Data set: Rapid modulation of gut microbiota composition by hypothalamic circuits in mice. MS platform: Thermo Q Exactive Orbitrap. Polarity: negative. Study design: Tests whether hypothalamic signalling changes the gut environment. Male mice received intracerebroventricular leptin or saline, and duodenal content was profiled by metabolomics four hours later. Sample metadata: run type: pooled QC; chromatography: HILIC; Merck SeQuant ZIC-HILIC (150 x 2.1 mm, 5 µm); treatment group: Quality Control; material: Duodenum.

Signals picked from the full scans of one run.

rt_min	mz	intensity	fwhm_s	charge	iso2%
4.94	168.0159	9.2e4	30	-	-
4.94	238.0207	9.2e4	30	-	-
4.94	126.9063	9.1e4	36	-	-
4.94	199.0383	7.7e4	33	-	-
4.94	740.5224	7.6e4	16	-	-
4.94	191.0204	7.5e4	30	-	-
4.94	210.0413	7.4e4	13	-	-
4.94	138.0209	6.9e4	62	-	-
4.94	212.9993	6.9e4	39	-	-
4.94	395.1339	6.1e4	36	-	-
4.94	305.0124	5.6e4	36	-	-
4.94	187.9423	5.6e4	20	-	-
4.94	577.1597	5.5e4	30	-	-
4.94	403.1835	5.2e4	26	-	-
4.94	122.0261	5.2e4	43	-	-
4.94	211.0826	5.1e4	29	-	-
4.94	243.0091	4.9e4	23	-	-
4.94	160.0626	4.4e4	20	-	-
4.94	139.0160	3.5e4	52	-	-
4.94	309.1736	3.4e4	20	-	-
4.94	233.0674	3.1e4	16	-	-
5.00	291.0984	8.8e5	16	1	-
5.00	113.9902	2.5e5	69	-	-
5.00	255.0883	2.4e5	16	-	-
5.00	375.1313	2.4e5	16	-	-
5.00	159.0309	1.4e5	26	-	-
5.00	237.0255	1.2e5	55	-	-
5.00	392.1386	8.9e4	26	-	-
5.00	127.0161	8.1e4	56	-	-
5.00	126.0209	7.3e4	36	-	-
5.00	239.0595	6.4e4	36	-	-
5.00	139.0048	6.4e4	49	-	-
5.00	192.0343	5.7e4	46	-	-
5.00	126.9542	5.1e4	20	-	-
5.00	310.9318	4.5e4	36	-	-
5.00	165.0428	4.2e4	82	-	-
5.00	136.9926	4.0e4	29	-	-
5.00	206.0501	3.8e4	26	-	-
5.00	88.9886	3.7e4	33	-	-
5.00	126.9521	2.5e4	39	-	-
